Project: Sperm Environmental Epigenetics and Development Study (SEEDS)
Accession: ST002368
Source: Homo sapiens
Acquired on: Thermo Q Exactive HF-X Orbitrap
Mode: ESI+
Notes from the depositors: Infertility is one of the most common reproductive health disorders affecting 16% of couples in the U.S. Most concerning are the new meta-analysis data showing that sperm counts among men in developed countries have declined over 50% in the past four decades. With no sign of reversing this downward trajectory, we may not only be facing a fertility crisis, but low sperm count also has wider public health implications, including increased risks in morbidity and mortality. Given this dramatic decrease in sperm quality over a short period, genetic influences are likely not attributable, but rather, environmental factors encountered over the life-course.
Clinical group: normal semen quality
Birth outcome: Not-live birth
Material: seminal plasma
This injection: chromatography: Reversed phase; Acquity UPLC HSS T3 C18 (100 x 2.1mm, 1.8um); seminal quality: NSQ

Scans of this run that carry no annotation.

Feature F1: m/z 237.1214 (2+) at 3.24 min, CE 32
{"msms": {"73.047": 13,"107.053": 9,"124.076": 18,"188.970": 10,"192.965": 16,"204.965": 16,"206.981": 19,"207.070": 23,"222.978": 28,"223.064": 100}}

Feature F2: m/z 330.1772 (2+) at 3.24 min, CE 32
{"msms": {"84.045": 100,"86.096": 37,"102.055": 39,"130.050": 66,"147.077": 30,"321.173": 92,"321.670": 37,"383.166": 61,"468.255": 25,"496.256": 30}}

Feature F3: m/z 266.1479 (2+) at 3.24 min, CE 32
{"msms": {"120.081": 100,"187.108": 2,"249.124": 5,"317.193": 3}}

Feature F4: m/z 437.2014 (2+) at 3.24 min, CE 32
{"msms": {"70.065": 79,"84.081": 21,"86.096": 15,"101.071": 20,"110.072": 25,"129.102": 23,"187.144": 100,"384.182": 16,"511.907": 47,"512.240": 14}}

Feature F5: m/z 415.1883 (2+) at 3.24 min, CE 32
{"msms": {"60.045": 21,"70.065": 19,"84.045": 13,"84.081": 12,"110.072": 100,"156.077": 63,"341.687": 18,"423.710": 14,"530.284": 19,"544.281": 18}}

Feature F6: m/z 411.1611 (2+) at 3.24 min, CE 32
{"msms": {"70.065": 9,"84.044": 7,"84.081": 7,"110.072": 19,"129.102": 7,"136.075": 10,"251.104": 17,"340.641": 14,"389.166": 100,"389.669": 31}}

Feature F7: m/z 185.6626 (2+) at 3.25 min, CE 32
{"msms": {"84.044": 31,"112.112": 47,"126.055": 100,"129.138": 10,"138.055": 10,"144.065": 15,"144.998": 14,"158.118": 34,"170.997": 10,"171.996": 9}}

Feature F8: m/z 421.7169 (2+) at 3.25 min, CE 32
{"msms": {"84.081": 5,"110.071": 100,"181.109": 6,"253.093": 14,"357.669": 19,"421.717": 84,"462.249": 6,"577.270": 6,"590.335": 8,"705.361": 6}}

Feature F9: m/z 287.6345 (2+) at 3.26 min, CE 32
{"msms": {"110.071": 44,"110.097": 17,"136.076": 100,"152.592": 49,"165.055": 26,"182.081": 23,"195.115": 22,"257.126": 59,"257.628": 15,"332.171": 20}}

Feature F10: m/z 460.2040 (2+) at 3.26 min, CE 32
{"msms": {"72.081": 47,"84.045": 69,"102.055": 78,"129.102": 100,"130.050": 42,"259.092": 39,"262.139": 44,"355.161": 41,"373.173": 38,"460.206": 41}}

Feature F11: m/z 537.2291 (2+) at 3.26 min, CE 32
{"msms": {"101.071": 24,"110.072": 21,"157.097": 44,"185.092": 54,"260.124": 100,"347.157": 21,"428.178": 29,"528.228": 21,"797.295": 19,"814.324": 16}}

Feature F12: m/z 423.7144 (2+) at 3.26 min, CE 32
{"msms": {"84.044": 13,"86.097": 18,"110.072": 100,"129.102": 15,"130.048": 15,"147.077": 22,"159.077": 13,"284.137": 14,"423.716": 42,"452.228": 15}}

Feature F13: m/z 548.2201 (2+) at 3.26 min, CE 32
{"msms": {"84.081": 8,"157.098": 14,"185.093": 12,"260.124": 6,"381.148": 8,"517.224": 6,"540.199": 8,"548.221": 100,"668.265": 12,"998.367": 14}}

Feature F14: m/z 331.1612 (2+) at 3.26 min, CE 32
{"msms": {"72.081": 44,"84.045": 86,"102.055": 70,"130.050": 37,"148.062": 26,"183.113": 100,"367.206": 36,"397.185": 30,"468.256": 28,"496.249": 34}}

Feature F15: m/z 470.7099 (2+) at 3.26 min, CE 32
{"msms": {"84.044": 31,"84.081": 29,"86.096": 100,"110.072": 70,"136.062": 29,"195.088": 35,"201.123": 94,"470.711": 41,"591.293": 42,"591.788": 31}}

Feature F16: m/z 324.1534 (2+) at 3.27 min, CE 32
{"msms": {"70.065": 16,"72.081": 27,"84.044": 14,"88.039": 20,"102.055": 16,"112.087": 13,"127.086": 19,"142.086": 15,"187.108": 100,"433.204": 64}}

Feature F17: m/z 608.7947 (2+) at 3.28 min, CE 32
{"msms": {"84.045": 17,"84.081": 20,"86.097": 15,"110.072": 12,"129.103": 36,"130.050": 12,"187.145": 26,"608.786": 100,"805.307": 23,"805.808": 19}}

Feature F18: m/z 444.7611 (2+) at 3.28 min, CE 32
{"msms": {"70.065": 19,"84.045": 18,"84.081": 82,"86.097": 21,"102.055": 14,"110.072": 57,"129.102": 100,"147.078": 18,"186.125": 15,"444.766": 79}}

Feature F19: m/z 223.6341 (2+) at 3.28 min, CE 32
{"msms": {"56.257": 4,"84.081": 4,"129.103": 14,"207.032": 100,"208.033": 24,"209.012": 30,"210.013": 6,"226.044": 92,"227.021": 36,"228.023": 6}}

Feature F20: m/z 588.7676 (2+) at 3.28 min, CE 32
{"msms": {"105.066": 44,"110.071": 38,"129.102": 13,"181.061": 15,"195.087": 10,"216.098": 48,"276.155": 12,"287.135": 10,"588.768": 100,"961.437": 19}}

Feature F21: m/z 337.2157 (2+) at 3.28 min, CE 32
{"msms": {"72.081": 10,"84.081": 100,"129.102": 46,"130.086": 8,"204.134": 28,"315.166": 9,"328.704": 26,"337.220": 36,"432.245": 11,"545.335": 12}}

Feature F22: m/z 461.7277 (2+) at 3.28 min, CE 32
{"msms": {"72.081": 44,"84.045": 21,"84.081": 22,"86.096": 9,"102.055": 11,"110.072": 12,"129.102": 41,"163.071": 100,"216.135": 14,"760.377": 9}}

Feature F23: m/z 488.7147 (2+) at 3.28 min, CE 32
{"msms": {"84.044": 41,"84.081": 43,"129.102": 100,"130.050": 42,"141.066": 47,"159.076": 54,"187.072": 81,"262.140": 47,"488.715": 56,"661.312": 46}}

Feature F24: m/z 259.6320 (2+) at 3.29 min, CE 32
{"msms": {"84.081": 100,"129.103": 33,"147.114": 19,"183.912": 43,"187.107": 41,"202.914": 25,"213.922": 29,"227.939": 42,"243.172": 26,"304.161": 55}}

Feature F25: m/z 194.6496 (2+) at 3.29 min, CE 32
{"msms": {"69.070": 17,"84.044": 32,"84.081": 29,"84.960": 8,"86.096": 66,"129.102": 100,"135.043": 8,"163.115": 13,"222.126": 9,"240.134": 18}}

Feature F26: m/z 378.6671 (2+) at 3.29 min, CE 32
{"msms": {"70.065": 90,"84.044": 27,"84.081": 36,"101.072": 22,"110.072": 100,"113.072": 29,"116.070": 38,"120.080": 32,"129.102": 38,"501.240": 28}}

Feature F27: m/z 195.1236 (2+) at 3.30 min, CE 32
{"msms": {"69.070": 7,"84.044": 31,"84.081": 31,"86.096": 68,"106.574": 6,"129.102": 100,"163.115": 13,"222.124": 8,"240.134": 19,"257.160": 6}}

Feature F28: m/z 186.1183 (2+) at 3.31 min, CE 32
{"msms": {"69.070": 7,"84.045": 33,"84.081": 32,"86.096": 58,"106.573": 7,"126.055": 14,"129.102": 100,"130.105": 5,"222.124": 6,"240.135": 10}}

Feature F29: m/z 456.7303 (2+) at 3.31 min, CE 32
{"msms": {"74.060": 13,"84.045": 8,"110.072": 56,"156.077": 67,"203.103": 13,"231.098": 8,"341.687": 7,"456.731": 100,"729.387": 7,"757.388": 11}}

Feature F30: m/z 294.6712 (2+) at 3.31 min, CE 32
{"msms": {"72.081": 74,"86.097": 16,"114.067": 15,"129.103": 25,"200.129": 25,"228.123": 29,"230.140": 21,"246.135": 16,"258.132": 29,"276.144": 100}}

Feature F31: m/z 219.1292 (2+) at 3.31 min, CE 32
{"msms": {"70.065": 61,"86.097": 100,"110.071": 73,"187.108": 78,"205.011": 31,"206.979": 20,"235.119": 33,"288.146": 30,"306.157": 29,"324.166": 24}}

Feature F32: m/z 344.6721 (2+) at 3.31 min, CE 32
{"msms": {"70.065": 31,"84.044": 36,"84.081": 19,"86.096": 42,"88.039": 16,"110.071": 50,"193.098": 17,"201.123": 100,"302.770": 17,"460.222": 65}}

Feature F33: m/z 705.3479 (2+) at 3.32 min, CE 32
{"msms": {"110.071": 8,"183.114": 7,"200.139": 15,"431.275": 6,"534.271": 12,"568.332": 5,"591.790": 10,"696.840": 6,"705.350": 100,"824.446": 6}}

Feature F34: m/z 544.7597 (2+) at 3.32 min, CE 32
{"msms": {"84.045": 63,"84.081": 32,"101.071": 30,"110.071": 100,"120.081": 41,"129.102": 36,"136.075": 91,"165.055": 28,"182.080": 50,"544.753": 59}}

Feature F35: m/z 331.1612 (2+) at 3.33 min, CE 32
{"msms": {"70.065": 30,"72.081": 38,"84.045": 82,"102.055": 66,"130.050": 29,"183.113": 100,"304.148": 23,"367.208": 35,"397.183": 32,"496.250": 37}}

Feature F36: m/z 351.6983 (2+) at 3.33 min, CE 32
{"msms": {"70.065": 11,"84.044": 23,"86.096": 10,"102.055": 10,"222.656": 10,"286.151": 10,"287.179": 10,"295.156": 44,"343.186": 10,"351.698": 100}}

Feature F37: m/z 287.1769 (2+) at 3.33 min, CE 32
{"msms": {"70.065": 10,"84.045": 13,"86.096": 12,"221.630": 9,"222.124": 8,"222.657": 9,"230.635": 66,"231.137": 11,"248.648": 8,"287.177": 100}}

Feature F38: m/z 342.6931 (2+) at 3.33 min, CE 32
{"msms": {"70.065": 8,"84.044": 18,"86.097": 10,"112.087": 7,"166.114": 4,"222.657": 6,"286.151": 42,"286.650": 13,"313.169": 12,"342.693": 100}}

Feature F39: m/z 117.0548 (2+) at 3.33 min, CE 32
{"msms": {"71.952": 5,"72.081": 13,"84.960": 100,"100.112": 16,"102.970": 4,"117.056": 2}}

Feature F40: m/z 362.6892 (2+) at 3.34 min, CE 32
{"msms": {"86.097": 9,"110.072": 7,"120.081": 7,"175.121": 8,"297.143": 14,"353.686": 9,"354.180": 10,"362.688": 100,"571.307": 7,"702.375": 7}}

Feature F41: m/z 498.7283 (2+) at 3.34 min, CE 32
{"msms": {"84.045": 20,"84.080": 25,"86.096": 31,"101.071": 11,"106.050": 10,"110.072": 100,"129.102": 35,"187.144": 36,"195.087": 11,"592.270": 13}}

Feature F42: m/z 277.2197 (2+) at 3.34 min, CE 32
{"msms": {"70.065": 93,"84.044": 53,"112.087": 53,"124.992": 27,"261.088": 30,"263.149": 100,"263.651": 28,"268.705": 67,"277.222": 47,"414.210": 42}}

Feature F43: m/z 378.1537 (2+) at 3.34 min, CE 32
{"msms": {"70.065": 66,"84.045": 45,"84.081": 30,"110.072": 81,"112.087": 99,"290.111": 31,"313.112": 42,"325.631": 69,"334.635": 63,"369.653": 100}}

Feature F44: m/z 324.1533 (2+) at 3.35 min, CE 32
{"msms": {"70.065": 11,"72.081": 21,"84.045": 12,"88.039": 17,"102.055": 14,"112.087": 13,"127.087": 13,"142.087": 12,"187.108": 100,"433.204": 66}}

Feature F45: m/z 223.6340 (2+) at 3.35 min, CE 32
{"msms": {"56.257": 4,"191.005": 4,"207.033": 65,"208.033": 14,"209.011": 24,"210.013": 5,"225.147": 3,"226.044": 100,"227.022": 37,"228.022": 8}}

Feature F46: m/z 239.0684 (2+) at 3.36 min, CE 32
{"msms": {"70.065": 11,"84.044": 9,"107.049": 23,"120.081": 36,"194.047": 25,"203.052": 32,"216.558": 100,"217.059": 21,"225.046": 15,"225.563": 14}}

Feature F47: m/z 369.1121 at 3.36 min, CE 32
{"msms": {"56.965": 19,"72.960": 5,"163.007": 3,"176.038": 13,"186.023": 3,"204.033": 24,"222.044": 100,"240.054": 28,"351.101": 6,"369.112": 72}}

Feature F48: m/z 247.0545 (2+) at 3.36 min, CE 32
{"msms": {"72.081": 62,"84.044": 26,"118.086": 100,"130.050": 21,"156.102": 5,"184.097": 29,"229.117": 2,"230.102": 24}}

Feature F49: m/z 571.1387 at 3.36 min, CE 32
{"msms": {"139.941": 11,"141.055": 24,"142.062": 16,"167.935": 24,"183.931": 9,"210.050": 9,"244.004": 15,"260.001": 14,"362.069": 81,"407.067": 100}}

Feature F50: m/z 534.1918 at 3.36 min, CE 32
{"msms": {"56.965": 6,"176.038": 6,"186.023": 2,"204.033": 19,"210.049": 2,"222.044": 49,"240.054": 11,"351.100": 4,"369.112": 100,"387.124": 2}}

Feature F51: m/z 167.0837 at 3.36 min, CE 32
{"msms": {"104.058": 2,"120.081": 14,"121.084": 100,"132.053": 4}}

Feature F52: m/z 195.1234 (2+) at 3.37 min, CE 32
{"msms": {"84.044": 29,"84.081": 26,"86.096": 60,"105.935": 26,"125.071": 13,"129.102": 100,"135.081": 25,"149.961": 42,"163.116": 14,"240.135": 17}}

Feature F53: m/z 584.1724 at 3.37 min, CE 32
{"msms": {"210.050": 100,"397.112": 7,"584.173": 5}}

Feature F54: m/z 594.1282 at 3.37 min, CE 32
{"msms": {"210.050": 100,"211.053": 2,"407.067": 4,"594.128": 14}}

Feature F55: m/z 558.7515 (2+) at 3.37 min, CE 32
{"msms": {"84.081": 26,"110.072": 34,"129.102": 27,"130.087": 15,"136.076": 39,"147.113": 23,"210.050": 10,"262.140": 12,"549.750": 11,"558.752": 100}}

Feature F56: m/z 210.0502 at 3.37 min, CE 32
{"msms": {"117.988": 1,"164.057": 1,"192.051": 1,"210.050": 100}}

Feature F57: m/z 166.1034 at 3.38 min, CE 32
{"msms": {"103.054": 3,"120.081": 100,"131.049": 3}}

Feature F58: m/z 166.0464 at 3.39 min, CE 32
{"msms": {"103.054": 3,"120.081": 100,"131.049": 3}}

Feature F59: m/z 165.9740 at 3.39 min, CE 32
{"msms": {"103.054": 3,"120.081": 100,"131.049": 3}}

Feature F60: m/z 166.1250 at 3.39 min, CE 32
{"msms": {"103.054": 3,"120.081": 100,"131.049": 3}}

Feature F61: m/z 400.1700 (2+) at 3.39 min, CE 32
{"msms": {"70.065": 100,"87.056": 14,"88.039": 17,"98.024": 10,"113.071": 10,"116.071": 66,"140.034": 14,"141.066": 9,"386.213": 8,"501.238": 13}}

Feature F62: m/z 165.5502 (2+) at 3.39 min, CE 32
{"msms": {"103.054": 2,"120.081": 100,"131.049": 3}}

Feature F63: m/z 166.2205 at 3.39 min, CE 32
{"msms": {"103.054": 3,"120.081": 100,"131.049": 3}}

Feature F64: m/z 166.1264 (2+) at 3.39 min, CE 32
{"msms": {"103.054": 3,"120.081": 100,"131.049": 4}}

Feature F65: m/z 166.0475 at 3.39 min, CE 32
{"msms": {"103.054": 3,"120.081": 100,"131.049": 4}}

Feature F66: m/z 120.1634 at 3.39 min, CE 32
{"msms": {"91.054": 9,"93.070": 29,"103.054": 100,"104.058": 6}}

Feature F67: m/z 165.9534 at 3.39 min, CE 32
{"msms": {"103.054": 3,"120.081": 100,"131.049": 3}}

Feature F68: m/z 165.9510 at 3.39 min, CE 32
{"msms": {"103.054": 3,"120.081": 100,"131.049": 4}}

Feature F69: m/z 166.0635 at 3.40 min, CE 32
{"msms": {"103.054": 3,"120.081": 100,"131.049": 4}}

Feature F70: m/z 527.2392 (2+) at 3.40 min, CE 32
{"msms": {"86.096": 45,"87.056": 20,"88.039": 38,"110.072": 47,"155.118": 21,"183.113": 22,"200.139": 100,"213.098": 35,"228.135": 34,"826.343": 38}}

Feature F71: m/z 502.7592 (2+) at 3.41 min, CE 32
{"msms": {"116.071": 10,"143.081": 5,"161.092": 5,"210.050": 5,"380.187": 4,"445.739": 10,"458.249": 5,"494.247": 35,"494.748": 14,"502.760": 100}}

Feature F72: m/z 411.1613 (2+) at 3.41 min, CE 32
{"msms": {"70.065": 7,"110.071": 4,"340.640": 14,"367.650": 4,"386.220": 5,"389.166": 100,"389.667": 38,"392.115": 5,"411.158": 4,"755.342": 4}}

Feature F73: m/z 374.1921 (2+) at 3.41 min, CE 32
{"msms": {"60.045": 15,"84.044": 100,"84.081": 35,"86.096": 59,"88.039": 17,"106.050": 26,"110.072": 41,"129.102": 57,"181.061": 26,"417.559": 20}}

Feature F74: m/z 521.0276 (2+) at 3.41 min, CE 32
{"msms": {"84.045": 25,"84.081": 45,"86.096": 41,"110.072": 25,"129.102": 100,"200.140": 21,"230.151": 14,"521.026": 17,"617.987": 13,"618.318": 11}}

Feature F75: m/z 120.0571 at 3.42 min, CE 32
{"msms": {"91.054": 7,"93.070": 30,"103.054": 100,"104.058": 5}}

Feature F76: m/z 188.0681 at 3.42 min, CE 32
{"msms": {"81.818": 15,"188.068": 100}}

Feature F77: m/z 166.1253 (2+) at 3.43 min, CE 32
{"msms": {"120.081": 100,"121.084": 2,"131.049": 4}}

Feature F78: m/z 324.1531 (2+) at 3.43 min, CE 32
{"msms": {"70.065": 18,"72.081": 20,"84.044": 12,"88.040": 17,"102.055": 15,"127.087": 15,"130.051": 12,"187.108": 100,"231.079": 13,"433.203": 60}}

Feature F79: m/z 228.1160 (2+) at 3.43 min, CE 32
{"msms": {"70.029": 52,"74.024": 17,"110.071": 32,"156.077": 100,"159.076": 16,"183.912": 86,"201.922": 26,"213.922": 19,"269.162": 19,"340.197": 24}}

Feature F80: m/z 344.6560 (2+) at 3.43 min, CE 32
{"msms": {"70.065": 60,"110.072": 58,"132.103": 29,"136.076": 100,"165.056": 30,"182.082": 32,"218.129": 29,"314.150": 27,"322.663": 92,"323.166": 37}}

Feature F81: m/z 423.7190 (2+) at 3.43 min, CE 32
{"msms": {"84.044": 39,"102.055": 17,"110.072": 25,"136.076": 17,"159.077": 29,"358.172": 27,"367.178": 26,"414.715": 96,"415.214": 33,"423.719": 100}}

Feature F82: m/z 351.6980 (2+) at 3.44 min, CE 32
{"msms": {"70.066": 13,"84.045": 27,"86.097": 16,"102.056": 12,"286.650": 10,"295.156": 45,"295.658": 12,"342.695": 11,"343.190": 16,"351.698": 100}}

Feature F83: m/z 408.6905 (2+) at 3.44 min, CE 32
{"msms": {"72.081": 24,"84.044": 36,"84.081": 45,"110.060": 13,"128.071": 14,"129.102": 100,"240.135": 25,"262.142": 23,"328.111": 23,"408.691": 70}}

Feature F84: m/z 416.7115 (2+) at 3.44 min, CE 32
{"msms": {"84.044": 38,"86.097": 25,"102.055": 18,"333.153": 20,"351.165": 25,"360.169": 16,"389.692": 33,"407.706": 100,"408.206": 43,"416.711": 92}}

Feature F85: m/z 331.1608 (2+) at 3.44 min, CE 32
{"msms": {"70.065": 24,"72.080": 34,"84.044": 68,"102.054": 63,"130.050": 31,"183.113": 100,"367.210": 37,"397.182": 24,"433.206": 24,"496.249": 32}}

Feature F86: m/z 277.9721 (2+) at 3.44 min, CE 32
{"msms": {"70.065": 30,"84.044": 100,"86.097": 46,"261.890": 20,"266.138": 27,"268.708": 20,"272.141": 18,"287.670": 23,"342.158": 24,"343.186": 28}}

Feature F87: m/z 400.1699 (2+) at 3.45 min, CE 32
{"msms": {"70.066": 100,"84.045": 27,"84.082": 22,"86.097": 24,"110.071": 64,"116.071": 73,"129.103": 28,"185.166": 24,"665.899": 21}}

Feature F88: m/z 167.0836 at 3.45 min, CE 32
{"msms": {"84.960": 3,"104.058": 2,"120.081": 14,"121.084": 100,"132.053": 4}}

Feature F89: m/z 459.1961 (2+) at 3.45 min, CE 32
{"msms": {"72.081": 36,"84.044": 49,"84.081": 48,"102.055": 51,"129.103": 99,"185.092": 83,"229.082": 100,"240.135": 39,"262.140": 51,"661.317": 60}}

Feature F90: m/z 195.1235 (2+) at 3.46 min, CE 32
{"msms": {"84.045": 16,"84.081": 16,"84.960": 21,"86.097": 40,"89.940": 15,"105.935": 58,"123.946": 13,"129.102": 53,"149.961": 100,"167.972": 28}}

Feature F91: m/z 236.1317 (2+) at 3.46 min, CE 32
{"msms": {"174.955": 30,"188.971": 33,"192.965": 56,"204.965": 53,"206.980": 38,"217.986": 30,"221.980": 41,"222.975": 76,"223.065": 64,"236.129": 100}}

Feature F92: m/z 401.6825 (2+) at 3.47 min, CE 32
{"msms": {"70.065": 30,"72.081": 36,"84.045": 58,"84.081": 75,"88.040": 31,"110.071": 100,"120.081": 63,"129.102": 81,"392.701": 64,"393.201": 45}}

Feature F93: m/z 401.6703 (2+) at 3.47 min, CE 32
{"msms": {"70.065": 38,"72.081": 25,"84.044": 64,"84.081": 57,"101.071": 22,"110.071": 100,"120.081": 46,"129.102": 59,"229.081": 29,"392.700": 67}}

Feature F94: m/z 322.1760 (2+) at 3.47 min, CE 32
{"msms": {"60.044": 77,"70.065": 70,"84.044": 61,"84.081": 85,"100.934": 51,"102.056": 67,"110.071": 100,"183.112": 78,"300.179": 76,"439.228": 65}}

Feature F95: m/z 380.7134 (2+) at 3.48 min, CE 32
{"msms": {"72.081": 40,"84.081": 19,"86.096": 100,"129.102": 78,"185.165": 96,"186.125": 20,"213.160": 27,"419.226": 12,"530.256": 12,"548.269": 31}}

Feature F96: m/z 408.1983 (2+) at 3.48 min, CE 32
{"msms": {"84.044": 64,"84.081": 32,"102.055": 64,"129.102": 100,"130.050": 35,"140.071": 55,"147.077": 35,"185.092": 40,"213.087": 28,"346.208": 31}}

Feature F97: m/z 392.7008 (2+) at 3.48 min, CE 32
{"msms": {"70.065": 17,"74.060": 24,"84.044": 15,"86.097": 38,"110.071": 59,"149.025": 21,"203.103": 20,"327.154": 14,"392.700": 100,"554.297": 21}}

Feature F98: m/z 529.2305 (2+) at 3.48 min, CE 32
{"msms": {"84.044": 22,"84.081": 28,"101.071": 17,"110.072": 100,"129.102": 46,"209.142": 12,"227.065": 16,"261.158": 12,"355.121": 12,"445.236": 16}}

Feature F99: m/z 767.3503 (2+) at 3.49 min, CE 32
{"msms": {"110.071": 19,"129.102": 17,"195.086": 5,"347.228": 4,"621.228": 4,"658.286": 5,"714.831": 10,"758.347": 6,"767.351": 100,"1187.467": 5}}

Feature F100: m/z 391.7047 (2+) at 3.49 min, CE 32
{"msms": {"84.044": 10,"84.080": 9,"86.096": 29,"110.071": 17,"129.103": 13,"149.024": 100,"167.034": 14,"185.165": 20,"391.705": 38,"570.243": 13}}
